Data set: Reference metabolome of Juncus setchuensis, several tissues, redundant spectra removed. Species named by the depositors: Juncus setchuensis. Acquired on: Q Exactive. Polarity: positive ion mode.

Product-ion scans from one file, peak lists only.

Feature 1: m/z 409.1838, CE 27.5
(247.1310, 260);(409.1836, 10000)

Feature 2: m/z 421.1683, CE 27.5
(56.9655, 90);(69.0342, 110);(85.0290, 130);(97.0287, 90);
(98.9759, 190);(219.0699, 90);(231.0525, 160);(237.0286, 90);
(245.0508, 190);(421.1685, 10000)

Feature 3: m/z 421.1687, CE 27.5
(70.9850, 60);(219.0701, 60);(221.0519, 60);(245.0513, 190);
(257.0517, 50);(421.1686, 10000)

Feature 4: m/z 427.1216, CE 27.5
(56.9655, 50);(69.8982, 180);(70.0662, 100);(89.0803, 50);
(98.9758, 50);(121.0290, 90);(150.0770, 70);(219.0177, 60);
(281.7166, 60);(427.1214, 10000)

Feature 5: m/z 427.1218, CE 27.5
(56.9656, 90);(70.0658, 160);(85.0291, 80);(97.0288, 50);
(98.9761, 70);(150.0775, 150);(151.8433, 50);(235.0593, 60);
(397.0981, 70);(427.1216, 10000)

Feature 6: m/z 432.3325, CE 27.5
(56.9655, 6240);(67.0551, 8232);(69.0706, 6958);(81.0710, 7822);
(93.0706, 8081);(95.0858, 8750);(107.0862, 6299);(109.1016, 7588);
(177.1278, 8130);(269.1755, 10000)

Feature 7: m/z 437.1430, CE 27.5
(56.9657, 1460);(84.9605, 980);(98.9760, 4980);(110.9759, 1060);
(116.9865, 1840);(128.9863, 1210);(219.0178, 1890);(237.0283, 2020);
(293.0916, 4050);(437.1373, 10000)

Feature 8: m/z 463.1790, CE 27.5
(54.9296, 60);(70.0105, 250);(98.9761, 80);(221.0514, 60);
(224.0092, 60);(286.0470, 150);(301.0712, 550);(301.1259, 350);
(365.1058, 70);(463.1794, 10000)

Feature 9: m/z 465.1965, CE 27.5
(258.0524, 320);(260.0575, 510);(286.0472, 1770);(287.0502, 1780);
(288.0529, 3020);(301.0709, 4980);(302.0742, 4729);(303.0765, 10000);
(465.1948, 7109)

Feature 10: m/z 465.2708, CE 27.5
(81.0706, 330);(258.0527, 1130);(259.0561, 910);(260.0581, 1260);
(286.0473, 1810);(287.0506, 1810);(288.0529, 3550);(301.0707, 4441);
(302.0741, 4609);(303.0764, 10000)

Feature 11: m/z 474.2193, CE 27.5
(72.0816, 1120);(84.0451, 630);(84.0814, 490);(85.0292, 590);
(86.0972, 10000);(97.0289, 440);(127.0393, 430);(132.1022, 8110);
(152.0568, 360);(258.1089, 380)

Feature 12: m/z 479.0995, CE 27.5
(153.0185, 1220);(271.0604, 730);(311.0551, 2610);(390.0732, 1270);
(418.0685, 2729);(419.0763, 3469);(420.0840, 2130);(433.0920, 910);
(435.1065, 10000);(461.0854, 2220)

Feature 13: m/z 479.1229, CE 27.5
(55.0188, 2749);(85.0291, 340);(98.9760, 470);(119.0496, 2949);
(147.0444, 4299);(179.0706, 10000);(316.9861, 570);(334.9967, 320)

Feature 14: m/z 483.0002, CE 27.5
(232.9672, 2050);(250.9779, 1030);(256.9672, 3220);(274.9778, 6089);
(298.9778, 7759);(301.0108, 1140);(316.9884, 10000);(416.9896, 990);
(440.9896, 7559);(458.9998, 7500)

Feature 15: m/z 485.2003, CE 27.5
(81.0707, 180);(97.0652, 180);(107.0496, 160);(163.0393, 180);
(237.1305, 750);(255.1443, 590);(279.1462, 190);(399.1949, 570);
(441.2097, 4160);(485.2002, 10000)

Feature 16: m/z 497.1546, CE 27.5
(56.9658, 1010);(98.9760, 3711);(110.9759, 950);(116.9863, 1490);
(158.9966, 840);(219.0179, 2040);(237.0284, 2080);(275.0804, 810);
(293.0909, 3889);(437.1336, 10000)

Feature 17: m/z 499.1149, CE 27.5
(101.0088, 2469);(143.0191, 2900);(145.0348, 4839);(155.0190, 3779);
(173.0298, 4561);(185.0298, 5322);(217.0197, 6050);(245.0509, 10000);
(337.0630, 3059);(499.1118, 2930)

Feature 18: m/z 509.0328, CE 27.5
(177.0097, 840);(219.0204, 2140);(243.0201, 1340);(261.0309, 10000);
(283.0002, 1010);(284.0011, 780);(301.0106, 1230);(385.0332, 2410);
(403.0508, 1700);(509.0368, 1130)

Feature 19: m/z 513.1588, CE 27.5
(167.0703, 170);(169.0474, 110);(185.0427, 230);(206.0555, 490);
(207.0631, 290);(329.0848, 540);(369.1158, 230);(451.1575, 400);
(453.1373, 360);(513.1584, 10000)

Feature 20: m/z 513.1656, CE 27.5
(56.9657, 2690);(98.9759, 8638);(116.9863, 2500);(141.0225, 1490);
(239.0958, 1899);(249.0801, 7129);(265.1113, 5278);(267.0907, 2150);
(283.1219, 2800);(307.1220, 10000)

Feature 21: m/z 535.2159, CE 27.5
(97.0654, 460);(153.0185, 480);(163.0394, 320);(287.0551, 10000);
(311.1280, 490);(431.1888, 850);(535.2170, 6528)

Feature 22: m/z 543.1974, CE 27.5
(56.9657, 4880);(140.0020, 6768);(142.0178, 4009);(158.0128, 6538);
(160.0283, 3430);(186.0076, 3191);(204.0182, 4939);(285.0759, 3259);
(303.0867, 10000);(315.0867, 5420)

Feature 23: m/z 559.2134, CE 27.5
(55.0552, 1320);(72.0816, 10000);(81.0343, 590);(84.0451, 1370);
(176.0710, 700);(184.0972, 940);(289.1398, 620);(355.1503, 3250);
(373.1601, 740);(391.1717, 1170)

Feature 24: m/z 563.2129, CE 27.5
(56.9657, 6250);(140.0020, 4121);(142.0178, 7578);(158.0128, 3589);
(160.0285, 5088);(219.0177, 2910);(305.0911, 4250);(315.0864, 3679);
(323.1014, 4729);(434.1768, 10000)

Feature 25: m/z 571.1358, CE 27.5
(119.0193, 2100);(143.0191, 2920);(145.0347, 1500);(155.0190, 1940);
(161.0297, 2450);(173.0298, 2190);(185.0298, 4551);(197.0296, 1660);
(245.0509, 10000);(365.0936, 1500)

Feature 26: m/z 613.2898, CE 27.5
(56.9657, 3020);(98.9760, 7480);(112.9914, 2891);(131.0019, 3921);
(158.9967, 3301);(177.0074, 3811);(293.0547, 4829);(317.1791, 10000);
(335.1895, 2830);(553.2692, 4661)

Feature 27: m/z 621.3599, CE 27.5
(56.0504, 320);(84.0815, 10000);(130.0865, 850);(147.1129, 340);
(310.2742, 530);(373.3063, 4880)

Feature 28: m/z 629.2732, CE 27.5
(89.0603, 70);(229.0204, 50);(629.2737, 10000)

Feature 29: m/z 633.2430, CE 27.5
(56.9657, 820);(98.9759, 770);(213.0802, 580);(255.0906, 570);
(269.1063, 2250);(287.1169, 670);(331.1579, 850);(349.1689, 1120);
(367.1794, 10000);(385.1902, 1270)

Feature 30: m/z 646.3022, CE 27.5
(433.2402, 770);(444.1911, 550);(445.1988, 700);(459.2175, 4451);
(460.2250, 1070);(461.2340, 690);(519.2335, 690);(547.2708, 2549);
(606.2839, 10000);(646.3078, 960)

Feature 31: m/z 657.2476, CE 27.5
(441.1833, 420);(492.2139, 440);(493.1815, 630);(506.1879, 400);
(519.1974, 1120);(551.2239, 470);(579.2162, 3560);(607.2126, 1340);
(639.2369, 10000);(657.2477, 2900)

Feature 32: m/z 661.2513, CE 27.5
(429.1546, 810);(431.1718, 490);(444.1804, 1000);(457.1444, 1710);
(471.1623, 710);(472.1746, 2729);(531.2249, 1080);(559.2196, 6001);
(619.2404, 10000);(661.2494, 6792)

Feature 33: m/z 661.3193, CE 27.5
(67.0552, 270);(79.0551, 360);(81.0707, 250);(91.0551, 290);
(97.0655, 360);(147.0447, 340);(221.0820, 340);(443.2434, 340);
(499.2673, 350);(661.3209, 10000)

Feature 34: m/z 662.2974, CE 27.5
(447.1773, 760);(459.2186, 4910);(460.2296, 1020);(475.2135, 2100);
(519.2378, 1060);(547.2731, 2981);(593.2380, 740);(606.2842, 10000);
(622.2790, 8071);(662.2987, 1429)

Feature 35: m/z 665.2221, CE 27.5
(67.0551, 170);(71.0500, 160);(79.0550, 120);(81.0706, 130);
(95.0863, 100);(105.0704, 100);(107.0859, 80);(109.1016, 90);
(142.0784, 80);(665.2227, 10000)

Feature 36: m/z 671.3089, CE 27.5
(393.2090, 520);(407.2264, 540);(421.2421, 670);(423.2177, 1190);
(437.2353, 1060);(451.2535, 770);(465.2281, 1650);(567.2974, 920);
(611.2867, 830);(671.3101, 10000)

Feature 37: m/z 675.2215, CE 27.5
(185.0298, 1440);(203.0401, 1550);(221.0508, 3689);(245.0509, 2939);
(259.0301, 1860);(277.0403, 1740);(285.0821, 9502);(315.0926, 4800);
(333.1038, 7168);(375.1138, 10000)

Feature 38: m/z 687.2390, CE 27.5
(98.9759, 10000);(116.9862, 3889);(158.9966, 2460);(219.0177, 3459);
(237.0284, 4121);(335.1013, 1810);(363.0963, 6118);(381.1071, 8569);
(525.1882, 1810);(687.2377, 1851)

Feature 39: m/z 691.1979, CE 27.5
(98.9759, 2649);(110.9759, 1020);(175.0280, 1060);(201.0072, 1150);
(219.0178, 4351);(237.0283, 3760);(301.0599, 1210);(331.0701, 4141);
(349.0806, 8862);(391.0914, 10000)

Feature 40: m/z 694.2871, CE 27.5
(69.9581, 980);(475.2108, 1600);(535.2339, 1240);(579.2566, 1080);
(605.2412, 890);(609.2631, 1470);(622.2792, 10000);(623.2750, 1110);
(637.2647, 2200);(638.2715, 1980)

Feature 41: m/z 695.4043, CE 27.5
(56.9657, 1060);(81.0707, 730);(213.0800, 810);(269.1063, 2629);
(287.1168, 880);(331.1580, 810);(349.1689, 1410);(367.1795, 10000);
(385.1899, 1130);(695.4055, 790)

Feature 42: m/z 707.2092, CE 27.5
(143.0191, 1660);(161.0297, 1270);(173.0297, 1190);(185.0298, 3010);
(197.0298, 1320);(245.0510, 10000);(263.0617, 1140);(275.0613, 1080);
(365.0933, 4319);(425.1145, 3279)

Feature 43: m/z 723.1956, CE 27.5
(98.9760, 4290);(170.9966, 2280);(201.0072, 4810);(219.0182, 2810);
(243.0184, 2170);(261.0286, 9858);(279.0387, 3250);(321.0495, 3000);
(381.0782, 8872);(441.0922, 10000)

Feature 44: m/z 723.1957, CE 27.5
(98.9759, 2749);(158.9962, 2490);(201.0070, 4209);(219.0176, 3779);
(243.0184, 2350);(261.0282, 8530);(279.0390, 4709);(321.0499, 2781);
(381.0772, 9409);(441.0920, 10000)

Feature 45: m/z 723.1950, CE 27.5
(98.9759, 3191);(170.9968, 1760);(201.0070, 4460);(219.0175, 2581);
(243.0169, 1949);(261.0285, 7031);(279.0387, 3149);(321.0493, 2469);
(381.0783, 10000);(441.0925, 9141)

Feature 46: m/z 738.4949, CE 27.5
(57.0708, 370);(60.0817, 630);(81.0342, 800);(86.0971, 2771);
(125.0001, 1990);(184.0735, 10000);(267.1594, 1290);(313.2739, 1250);
(505.3891, 1050);(688.4551, 680)

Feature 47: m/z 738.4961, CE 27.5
(57.0708, 490);(60.0816, 550);(81.0342, 1010);(86.0971, 2991);
(125.0001, 1920);(184.0735, 10000);(267.1592, 1500);(313.2738, 1370);
(505.3894, 1200);(688.4548, 670)

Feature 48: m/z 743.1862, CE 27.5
(143.0190, 1530);(155.0189, 1490);(161.0295, 1620);(173.0295, 1770);
(185.0299, 3479);(245.0510, 10000);(275.0609, 1290);(365.0933, 3569);
(401.0708, 3069);(425.1143, 3350)

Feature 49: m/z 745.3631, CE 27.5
(67.0531, 440);(85.0269, 510);(97.0265, 510);(109.0990, 600);
(413.1787, 1250);(469.2061, 890);(501.2316, 470);(641.3149, 10000);
(642.3186, 460);(745.3569, 5039)

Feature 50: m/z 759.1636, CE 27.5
(98.9759, 6431);(170.9966, 4431);(189.0073, 2830);(201.0072, 5469);
(219.0179, 4331);(261.0284, 10000);(279.0389, 4189);(321.0494, 3191);
(417.0474, 7769);(441.0920, 8921)

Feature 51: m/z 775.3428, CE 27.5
(98.9760, 6982);(131.0019, 3030);(149.0124, 2871);(158.9969, 3259);
(170.9969, 3799);(189.0074, 3130);(293.0547, 3840);(321.0497, 10000);
(455.1079, 4260);(715.3221, 3379)

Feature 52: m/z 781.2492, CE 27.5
(91.0549, 1630);(119.0495, 3521);(147.0442, 10000);(221.0810, 730);
(539.1552, 4150)

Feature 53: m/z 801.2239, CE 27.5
(104.1077, 470);(184.0740, 480);(242.0578, 630);(257.0448, 4150);
(258.0523, 920);(285.0396, 540);(286.0475, 2209);(287.0550, 1479);
(477.1186, 1780);(495.1292, 10000)

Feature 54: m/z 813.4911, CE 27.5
(57.0248, 300);(217.7768, 270);(259.9012, 270);(729.2776, 280);
(810.5264, 320);(813.4932, 10000)

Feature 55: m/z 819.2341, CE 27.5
(85.0291, 520);(257.0448, 3579);(258.0523, 660);(285.0399, 440);
(286.0475, 1670);(287.0552, 1180);(477.1188, 1479);(495.1292, 10000);
(496.1331, 420);(657.1833, 660)

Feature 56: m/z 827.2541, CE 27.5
(91.0549, 1479);(119.0496, 3059);(147.0442, 10000);(221.0811, 2330);
(308.0679, 1160);(351.0870, 640);(367.1168, 310);(571.1601, 410)

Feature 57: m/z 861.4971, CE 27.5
(61.0293, 590);(67.0551, 700);(81.0706, 530);(85.0291, 640);
(109.1015, 460);(413.1786, 470);(519.2933, 1020);(691.4030, 10000);
(692.4072, 480);(861.4992, 440)

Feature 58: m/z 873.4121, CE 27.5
(81.0707, 690);(89.0393, 570);(93.0705, 350);(95.0862, 460);
(107.0860, 350);(117.0339, 690);(135.0443, 1520);(145.0286, 1130);
(163.0392, 10000);(303.2323, 540)

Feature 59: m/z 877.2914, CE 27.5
(153.0185, 470);(287.0553, 10000)

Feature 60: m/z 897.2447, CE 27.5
(153.0184, 1250);(161.0235, 810);(163.0392, 730);(173.0235, 5859);
(215.0704, 2070);(265.0497, 740);(311.0551, 5820);(329.0656, 470);
(543.1290, 10000);(735.1914, 730)

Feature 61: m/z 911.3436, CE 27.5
(127.0069, 1990);(145.0174, 4871);(163.0280, 3960);(227.0957, 2959);
(269.1063, 9751);(283.1219, 1500);(311.1167, 2100);(389.1486, 3149);
(431.1593, 10000);(475.1493, 3979)

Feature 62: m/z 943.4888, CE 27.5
(97.0271, 480);(184.0735, 780);(405.1367, 510);(413.1772, 470);
(519.2927, 760);(575.2314, 440);(681.3447, 900);(853.4558, 10000);
(854.4612, 550);(943.4754, 2529)

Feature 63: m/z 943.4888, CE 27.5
(97.0271, 480);(184.0735, 780);(405.1367, 510);(413.1772, 470);
(519.2927, 760);(575.2314, 440);(681.3447, 900);(853.4558, 10000);
(854.4612, 550);(943.4754, 2529)

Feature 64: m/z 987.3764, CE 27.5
(98.9759, 8330);(116.9863, 3650);(265.1114, 2849);(283.1220, 3789);
(307.1220, 5840);(325.1327, 3779);(427.1646, 8799);(469.1752, 10000);
(487.1857, 5391);(513.1652, 3340)

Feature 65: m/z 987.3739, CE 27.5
(98.9759, 7241);(116.9863, 3030);(265.1114, 4021);(283.1220, 5342);
(307.1217, 9448);(325.1324, 4360);(349.1324, 3130);(427.1645, 6592);
(469.1750, 10000);(513.1647, 3469)
